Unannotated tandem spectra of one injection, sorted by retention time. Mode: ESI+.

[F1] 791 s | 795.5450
95.078;49%, 129.100;51%, 173.116;49%, 303.147;57%, 319.100;54%, 382.278;65%, 393.723;97%, 407.312;68%, 473.243;68%, 514.047;49%, 517.422;51%, 518.234;84%, 527.363;59%, 551.387;51%, 571.424;57%, 576.304;51%, 619.452;59%, 634.250;54%, 660.420;54%, 675.421;73%, 715.413;49%, 715.479;49%, 733.554;54%, 738.536;68%, 759.507;70%, 759.611;51%, 768.518;100%, 769.491;81%

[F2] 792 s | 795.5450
140.135;5%, 170.105;6%, 262.168;4%, 265.101;5%, 277.216;5%, 292.222;5%, 377.301;5%, 389.349;4%, 391.189;5%, 487.332;4%, 519.365;5%, 557.295;5%, 568.126;5%, 664.938;6%, 687.411;4%, 705.673;4%, 706.411;8%, 735.004;6%, 754.516;5%, 754.974;5%, 768.473;5%, 768.505;4%, 777.522;6%, 785.555;5%, 795.534;100%

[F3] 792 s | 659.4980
159.072;36%, 177.109;41%, 195.047;32%, 197.016;34%, 233.173;37%, 303.193;39%, 321.175;57%, 323.099;39%, 337.216;46%, 381.307;59%, 388.479;36%, 389.155;46%, 393.315;32%, 413.250;57%, 417.384;45%, 443.310;43%, 482.145;36%, 491.322;43%, 502.426;41%, 529.442;36%, 556.530;100%, 571.430;37%, 599.460;36%, 605.398;48%, 616.209;32%, 623.352;34%, 624.587;48%, 641.438;59%

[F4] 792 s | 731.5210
69.072;76%, 121.062;56%, 133.088;49%, 163.069;49%, 175.134;80%, 203.091;59%, 207.211;54%, 219.127;44%, 219.170;49%, 324.045;46%, 372.105;83%, 375.260;44%, 383.318;46%, 391.273;44%, 431.399;59%, 448.332;78%, 475.374;44%, 484.927;49%, 502.410;63%, 526.084;51%, 531.467;44%, 563.327;61%, 571.461;63%, 591.543;83%, 601.384;49%, 609.552;61%, 628.538;59%, 631.489;44%, 645.457;44%, 671.537;54%, 671.622;61%, 674.022;49%, 693.449;100%, 699.461;56%, 727.260;44%

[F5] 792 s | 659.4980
101.060;8%, 115.076;4%, 133.079;4%, 147.061;4%, 152.150;4%, 162.119;4%, 199.092;4%, 205.200;4%, 258.145;6%, 277.177;4%, 279.238;4%, 293.135;4%, 346.223;6%, 355.136;4%, 392.308;5%, 393.792;5%, 460.278;5%, 487.352;4%, 492.310;12%, 528.348;4%, 532.412;4%, 533.140;4%, 571.466;6%, 586.484;4%, 586.507;5%, 597.531;4%, 599.476;9%, 599.502;4%, 600.475;4%, 615.982;4%, 619.254;5%, 623.311;4%, 631.053;4%, 641.551;10%, 641.604;13%, 659.507;100%

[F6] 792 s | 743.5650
115.961;5%, 133.104;7%, 175.132;5%, 195.006;8%, 261.215;7%, 306.194;6%, 313.307;6%, 363.134;9%, 418.280;5%, 443.338;26%, 455.325;6%, 457.120;12%, 471.157;5%, 475.407;8%, 507.126;6%, 531.362;7%, 531.391;6%, 571.484;5%, 572.479;7%, 581.215;7%, 601.493;8%, 602.583;12%, 615.473;8%, 619.447;5%, 643.514;7%, 648.526;8%, 663.529;9%, 682.537;9%, 682.591;6%, 685.553;10%, 690.649;7%, 710.397;10%, 715.437;7%, 727.534;6%, 741.372;9%, 743.571;100%

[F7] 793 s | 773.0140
113.056;5%, 167.065;4%, 205.117;4%, 297.095;3%, 351.181;5%, 369.117;4%, 441.304;3%, 454.121;4%, 464.899;3%, 477.323;4%, 492.376;3%, 525.431;3%, 531.156;4%, 542.317;3%, 559.489;6%, 579.906;4%, 599.551;7%, 632.278;5%, 651.467;6%, 673.453;3%, 678.450;7%, 693.073;3%, 700.565;6%, 713.566;4%, 729.535;3%, 732.381;4%, 744.406;4%, 746.804;4%, 773.020;100%

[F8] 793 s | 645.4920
121.029;12%, 131.068;13%, 133.082;12%, 153.058;16%, 223.058;12%, 261.204;11%, 284.184;13%, 291.123;11%, 293.217;13%, 337.238;15%, 348.370;15%, 375.292;19%, 407.298;11%, 417.361;13%, 444.354;16%, 485.358;27%, 485.458;18%, 505.437;11%, 516.332;11%, 534.253;19%, 543.512;12%, 557.506;12%, 583.546;18%, 584.497;13%, 587.416;16%, 614.366;12%, 624.457;12%, 627.486;13%, 627.503;19%, 628.460;13%, 645.497;100%

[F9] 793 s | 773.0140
59.050;3%, 227.131;5%, 233.117;3%, 236.101;3%, 297.085;3%, 315.170;6%, 317.245;3%, 318.176;3%, 376.263;5%, 405.264;3%, 413.278;3%, 414.282;3%, 445.331;3%, 461.451;4%, 495.286;4%, 517.403;3%, 528.422;3%, 561.443;3%, 584.422;3%, 589.477;3%, 626.413;3%, 632.571;3%, 639.498;3%, 652.814;4%, 660.542;6%, 685.517;2%, 731.420;3%, 755.567;3%, 773.021;100%

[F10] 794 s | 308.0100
81.068;4%, 98.980;4%, 98.985;9%, 131.084;6%, 135.049;7%, 144.034;5%, 226.134;5%, 237.114;9%, 250.954;10%, 250.968;71%, 251.977;17%, 252.948;5%, 264.174;5%, 267.001;100%, 267.135;6%, 267.999;15%, 268.016;10%, 268.991;6%, 291.190;19%

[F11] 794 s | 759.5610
117.091;5%, 175.137;5%, 250.145;5%, 265.163;5%, 284.274;5%, 308.193;5%, 323.151;5%, 358.305;7%, 370.188;5%, 376.249;7%, 406.292;6%, 430.993;5%, 447.288;11%, 455.705;6%, 465.268;5%, 465.353;7%, 502.481;10%, 503.397;5%, 519.309;5%, 537.483;9%, 545.462;5%, 547.396;8%, 555.480;9%, 559.472;6%, 576.454;5%, 633.538;6%, 638.884;5%, 651.040;8%, 651.440;6%, 677.249;5%, 685.453;7%, 694.524;5%, 699.472;5%, 706.446;5%, 741.272;5%, 759.562;100%

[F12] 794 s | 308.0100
95.047;8%, 98.983;5%, 136.050;5%, 160.118;7%, 167.033;5%, 172.115;6%, 188.146;7%, 211.131;5%, 226.072;10%, 247.029;5%, 250.968;42%, 251.971;11%, 251.986;20%, 252.016;21%, 267.002;100%, 267.029;6%, 267.126;8%, 267.990;10%, 291.216;10%, 292.135;6%, 293.090;5%

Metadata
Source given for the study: cover crops
Study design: Root exudates of about 19 cover crop species were profiled by untapped LC-MS/MS in data-dependent acquisition mode. Each species has about three replicates, alongside pooled QC and blank samples. The design supports comparing exudate profiles between species.
Preparation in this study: Root exudates analyzed by UPLC coupled to Xevo G2-XS Q-TOF mass spectrometer in fast DDA mode.
Material: root exudate
Data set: CoverCrop RootExudates LCMS/MS DDA
Keywords: cover crops
Accession: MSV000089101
